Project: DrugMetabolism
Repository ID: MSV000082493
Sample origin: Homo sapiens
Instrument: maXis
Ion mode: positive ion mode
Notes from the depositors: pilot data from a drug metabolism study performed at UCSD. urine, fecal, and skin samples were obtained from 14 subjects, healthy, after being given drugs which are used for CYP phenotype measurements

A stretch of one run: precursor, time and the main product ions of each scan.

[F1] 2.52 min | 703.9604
80.947:2 126.052:4 135.000:4 144.050:3 173.125:4 176.036:4 193.081:4 201.120:4 204.084:4 216.924:3 238.075:5 258.823:4 274.085:12 275.087:4 278.954:4 280.924:4 361.956:3 428.222:2 432.799:4 466.990:3 520.274:4 533.010:3 559.895:4 577.952:3 592.080:3 593.270:3 605.982:3 619.816:3 635.022:3 644.011:100 645.015:18 646.011:4 647.022:9 653.405:3 659.243:3 678.629:3

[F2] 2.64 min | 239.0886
120.078:14 137.130:7 168.904:11 192.096:6 206.967:5 217.863:8 239.087:100

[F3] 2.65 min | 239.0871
166.085:7 181.082:7 182.902:6 192.091:8 193.087:10 221.075:14 227.941:5 239.089:100

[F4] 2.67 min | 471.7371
80.949:10 86.096:100 101.068:9 132.100:43 140.065:9 165.074:7 170.056:9 179.047:7 201.121:7 202.048:10 224.115:9 226.961:18 227.179:6 245.108:9 245.181:17 246.191:9 262.904:7 266.964:9 296.145:14 297.135:9 324.099:13 327.146:19 345.778:9 349.653:16 368.900:7 383.183:10 397.103:9 397.197:15 397.695:17 403.158:9 406.696:9 414.046:8 415.020:6 469.248:7

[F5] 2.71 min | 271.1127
80.951:4 82.943:5 215.027:9 250.048:7 271.114:100

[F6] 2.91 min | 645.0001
83.019:48 87.044:49 187.061:43 201.056:58 232.935:29 252.923:46 304.885:35 378.879:49 406.927:51 420.983:45 426.764:29 433.291:38 472.176:100 479.207:46 490.952:46 510.757:35 517.001:49 520.930:54 529.254:48 543.748:51 562.898:25 596.821:32 627.416:23 641.419:32

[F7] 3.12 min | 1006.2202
146.998:9 216.925:10 249.143:8 321.865:14 464.095:12 464.928:6 525.947:7 584.047:8 606.751:10 614.212:7 630.910:7 643.956:8 644.024:100 645.011:37 666.767:8 677.820:9 686.788:11 700.172:10 729.840:7 748.863:5 783.732:9 784.739:15 786.813:5 793.731:11 800.729:6 801.699:7 838.808:5 862.844:10 865.869:5 909.756:8 929.162:10 960.688:6

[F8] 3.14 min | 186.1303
75.025:9 127.092:13 135.083:5 144.990:6 145.103:16 146.001:10 146.105:7 155.050:11 163.088:8 163.113:100 164.118:5 165.114:10 170.014:9 181.120:19 183.120:9 186.133:14

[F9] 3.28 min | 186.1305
75.025:5 83.089:8 107.049:6 115.055:9 116.997:5 117.976:5 118.072:9 126.053:7 127.092:27 128.092:7 145.103:32 147.099:9 163.113:100 164.114:14 165.109:8 181.125:17 182.137:7

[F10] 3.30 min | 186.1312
75.026:9 79.000:6 89.038:8 115.055:6 125.988:11 127.091:20 143.986:5 145.104:44 163.114:100 181.125:27 182.127:6 186.127:11

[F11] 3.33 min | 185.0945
75.024:7 93.038:8 99.063:6 127.093:35 128.071:4 135.085:5 142.964:10 145.102:55 146.025:8 158.061:5 162.945:4 163.001:5 163.111:100 167.100:8 181.129:25 182.130:7 183.132:8 185.097:9

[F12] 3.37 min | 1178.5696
101.072:14 166.045:11 179.034:13 187.082:11 204.084:100 217.080:33 248.124:11 256.083:11 274.091:74 291.165:11 292.095:41 466.229:11 550.311:11 684.331:11 698.313:11 811.908:14 990.768:15 992.439:11 999.673:12 1097.606:15 1110.202:12 1144.388:22 1147.649:17 1159.335:20

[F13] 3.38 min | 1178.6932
86.094:18 186.077:42 197.057:19 204.085:100 233.174:13 274.092:95 292.105:23 366.131:18 417.159:35 443.137:13 632.343:14 707.104:20 964.917:17 1037.802:16 1067.192:14 1096.660:13 1097.570:15 1162.516:17 1167.677:16 1170.164:16 1178.688:36

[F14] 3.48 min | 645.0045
142.947:44 326.953:41 386.763:25 397.949:37 413.330:46 440.821:27 445.362:68 452.212:48 459.952:59 473.324:54 491.054:81 492.289:63 522.969:40 523.058:29 524.843:37 526.839:51 560.958:68 574.809:33 585.228:35 601.153:41 617.240:29 627.825:52 642.408:51 645.014:100

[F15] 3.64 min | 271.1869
83.020:4 125.985:9 170.095:5 199.109:5 253.179:5 255.073:8 255.133:5 255.157:6 260.955:5 271.187:100

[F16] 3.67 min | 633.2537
80.946:5 160.074:4 206.088:5 226.116:5 255.108:8 273.115:4 283.117:5 283.140:4 299.106:6 299.137:32 300.140:7 302.109:4 306.843:5 322.798:5 325.117:6 326.123:7 327.115:4 381.148:4 383.155:4 394.811:5 412.886:4 427.144:7 428.955:4 429.136:5 456.200:4 459.339:7 492.081:4 529.025:4 550.799:5 557.062:4 572.230:4 584.963:4 587.971:4 599.263:4 629.324:6 633.255:100

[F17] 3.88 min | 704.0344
136.995:11 256.820:6 298.895:8 365.133:6 367.056:7 414.860:8 445.884:7 458.835:9 471.147:7 496.144:11 500.017:7 524.777:8 538.933:10 542.823:7 571.709:9 585.090:13 605.343:6 623.764:8 634.194:7 636.784:10 641.385:9 642.269:10 642.838:5 642.946:7 644.018:100 645.004:15 645.475:11 646.246:10 657.007:6 664.968:9 666.036:12 683.389:12

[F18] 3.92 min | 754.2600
128.983:12 199.085:7 227.115:7 248.885:9 268.962:16 281.733:8 286.129:20 287.128:7 299.072:8 299.143:27 300.131:7 300.156:9 301.151:6 341.171:7 347.099:7 373.867:10 439.114:10 440.111:8 450.116:16 468.095:10 483.032:7 510.255:9 511.242:7 524.795:8 584.258:100 585.280:19 586.260:11 601.174:9 616.908:6 621.818:7 630.702:8 695.963:8 696.923:9 711.020:7 711.980:7 736.248:9

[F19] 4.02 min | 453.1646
135.003:11 190.088:13 224.902:10 242.918:8 248.123:5 268.852:8 304.840:8 369.165:8 388.920:6 412.872:7 429.160:11 451.303:12 453.171:100

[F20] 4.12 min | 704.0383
295.016:11 330.875:6 337.141:9 350.219:7 354.774:5 426.836:13 449.934:6 451.251:5 456.979:10 487.221:8 503.030:9 512.742:6 531.274:6 583.739:6 607.053:8 613.841:4 621.749:9 642.929:7 643.831:5 644.011:100 644.914:6 646.011:13 658.987:4 683.012:6

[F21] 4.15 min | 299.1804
136.944:7 154.912:8 189.089:4 217.193:6 240.120:7 241.119:7 257.126:9 282.275:11 297.244:4 299.179:100

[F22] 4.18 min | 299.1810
154.128:5 197.150:6 202.961:6 253.171:7 253.256:3 254.182:6 263.209:6 279.160:3 299.183:100

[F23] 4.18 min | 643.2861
184.906:39 250.801:23 283.018:24 321.123:39 345.771:44 347.107:44 361.274:35 385.277:51 387.195:76 391.088:23 447.178:27 461.209:41 463.218:48 478.784:58 522.250:42 523.063:42 530.000:46 532.063:30 545.061:28 545.304:31 561.671:31 562.580:23 589.156:44 640.365:31 643.286:100

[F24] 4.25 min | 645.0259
125.035:61 147.095:90 306.755:33 310.823:37 337.233:100 343.798:33 349.129:55 350.748:41 374.210:43 384.914:69 390.232:69 399.002:74 402.166:61 418.952:45 420.969:82 425.101:51 438.040:45 480.693:65 492.845:55 498.836:82 505.997:49 527.941:39 531.253:37 533.072:59 559.000:43 561.927:43 588.170:51 588.802:49 589.083:47 607.344:67 623.362:65 643.156:41 643.298:33

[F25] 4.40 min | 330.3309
101.040:5 171.010:6 239.111:6 247.133:13 275.216:14 286.873:7 312.329:8 314.264:10 330.334:100

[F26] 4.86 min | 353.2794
75.024:7 85.092:4 97.100:7 101.040:6 107.048:6 113.076:14 117.069:5 131.092:19 133.085:6 147.075:6 149.095:7 150.099:7 209.913:3 210.050:11 270.222:7 293.271:6 295.270:5 303.271:7 305.249:6 307.271:5 313.291:19 314.292:11 329.973:8 331.302:100 332.301:9 333.300:11 349.314:11

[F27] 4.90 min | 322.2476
165.090:61 175.032:69 178.167:100 180.141:61 193.099:78 247.013:56 249.057:86

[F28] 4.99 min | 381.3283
80.939:9 84.081:9 109.097:11 145.038:10 157.105:14 222.968:9 228.175:6 295.142:9 343.205:13 345.276:9 346.016:10 347.295:8 360.088:5 363.317:6 364.328:10 365.300:7 379.160:10 379.230:5 379.284:16 381.331:100

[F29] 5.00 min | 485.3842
82.947:21 114.092:31 141.127:32 151.150:33 157.122:28 171.138:61 191.141:26 219.208:25 225.171:26 245.219:30 251.948:24 267.892:23 281.257:43 299.260:33 302.199:33 303.264:63 305.224:27 318.212:45 318.251:29 319.253:25 337.238:53 379.317:30 383.271:26 413.351:31 421.375:37 431.338:25 434.424:26 442.296:48 447.044:30 447.245:39 449.363:100 457.876:23 482.344:52 482.378:28 483.213:27 483.319:66

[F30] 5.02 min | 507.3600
137.092:23 151.143:34 153.979:26 166.941:27 187.987:35 199.143:35 203.139:24 213.084:35 223.201:26 233.156:33 235.207:34 271.167:24 275.202:32 284.187:40 285.160:34 303.269:52 319.218:35 321.239:33 321.986:27 331.256:36 339.249:100 369.256:28 413.212:40 417.328:29 450.280:24 458.364:28 463.134:33 463.231:30 463.365:31 473.360:36 490.310:24 491.358:49 492.223:29 500.086:28 505.336:24 505.411:31

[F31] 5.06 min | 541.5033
82.072:6 117.035:6 194.989:5 196.858:6 232.177:5 234.087:6 243.066:9 285.081:5 289.215:8 297.118:5 317.079:4 317.257:9 321.060:6 331.303:4 332.323:7 337.202:5 343.928:6 344.178:6 344.222:5 346.232:7 356.256:5 387.137:4 389.193:6 393.189:6 406.382:4 426.122:4 447.251:6 485.229:9 485.286:6 487.282:6 499.301:4 502.374:5 505.438:4 509.315:5 539.016:6 541.502:100

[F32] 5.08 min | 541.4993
80.946:5 96.920:7 127.119:4 162.092:10 175.026:8 208.093:9 233.082:7 234.829:10 256.267:7 271.206:7 289.214:6 302.024:7 319.214:7 335.999:9 384.219:6 391.349:5 394.167:5 397.865:6 434.272:7 435.708:5 441.324:5 460.309:7 482.290:11 487.291:4 499.242:7 501.161:8 509.317:5 523.486:7 524.162:5 524.409:10 525.293:9 526.311:11 530.320:5 539.132:5 539.375:5 541.497:100

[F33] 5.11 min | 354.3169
75.024:8 99.057:7 103.054:10 109.099:8 113.078:15 125.121:7 127.091:9 131.069:5 139.084:11 149.091:12 168.121:10 187.142:7 195.209:8 213.189:9 229.203:9 231.214:8 266.238:6 295.289:12 309.892:9 313.289:41 314.299:6 331.302:100 332.310:27 333.284:5 333.302:6 335.287:7 349.318:7 354.317:42

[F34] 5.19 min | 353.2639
75.024:4 77.005:10 79.019:5 84.088:7 85.045:3 95.013:4 97.099:6 99.059:9 101.039:7 107.084:4 111.061:10 113.080:5 115.056:4 117.071:4 127.090:6 131.087:11 147.079:4 167.114:4 183.208:5 197.161:3 233.038:3 245.228:3 253.290:4 295.933:6 313.290:26 314.291:5 331.303:98 332.299:11 332.378:3 332.916:6 333.176:4 333.299:3 349.310:3 351.255:4 351.310:4 353.264:100

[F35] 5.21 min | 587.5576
82.945:58 119.086:93 148.118:65 188.900:67 241.169:72 279.232:74 287.939:91 305.241:67 313.143:40 353.256:42 389.261:51 398.154:67 411.345:44 483.071:88 524.908:100 527.404:81 533.334:42 539.144:37 544.998:44 546.976:44 549.268:54 549.344:56 550.278:72 553.291:40 553.346:42 582.223:49 585.401:47 585.771:40

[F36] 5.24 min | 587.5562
136.048:5 177.109:6 211.101:10 213.082:7 220.173:6 256.814:7 265.179:12 267.107:5 275.118:5 293.900:5 295.062:7 322.237:7 323.249:4 388.173:5 429.208:7 433.367:5 444.997:9 463.344:7 475.391:5 510.302:9 518.301:5 520.394:7 530.395:7 533.318:7 533.491:6 550.848:7 551.463:5 555.417:5 558.039:5 572.436:6 584.401:5 584.504:7 585.347:5 585.409:5 585.460:5 587.553:100

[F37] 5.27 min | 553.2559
107.968:4 157.088:9 163.039:6 213.052:9 238.868:5 253.125:8 279.225:8 293.094:6 295.234:7 304.177:7 351.111:5 352.897:7 358.317:5 374.269:6 413.275:4 430.972:5 464.129:8 477.577:4 497.361:4 506.432:8 515.280:7 517.278:5 518.451:6 521.277:6 521.312:5 532.273:5 533.444:8 537.358:4 550.370:5 550.467:5 550.632:27 551.349:9 551.431:5 551.627:17 553.257:100

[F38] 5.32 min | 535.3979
111.118:29 136.045:13 159.094:13 175.108:14 177.166:16 223.172:17 226.033:14 237.183:12 253.137:20 254.058:16 255.153:12 272.196:16 273.953:12 279.081:20 279.230:14 301.903:12 339.249:100 340.259:19 341.280:13 350.777:15 357.798:13 363.282:12 377.336:13 401.835:12 403.366:14 440.360:14 475.192:14 476.297:13 484.858:12 497.888:13 501.375:12 503.412:22 521.409:23 526.768:12 533.377:62 533.452:22

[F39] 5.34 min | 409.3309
90.981:7 193.767:9 194.833:9 195.121:11 221.193:8 222.898:9 233.122:11 261.164:7 290.046:14 313.273:7 349.314:7 353.257:9 361.305:9 375.290:10 390.829:7 405.262:11 407.292:7 409.327:100

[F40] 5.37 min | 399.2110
133.974:7 181.041:9 212.175:9 260.870:8 300.143:11 305.732:6 311.293:9 312.300:6 315.107:9 343.209:6 353.342:9 379.005:7 380.324:8 384.330:7 387.694:6 397.324:12 399.211:100
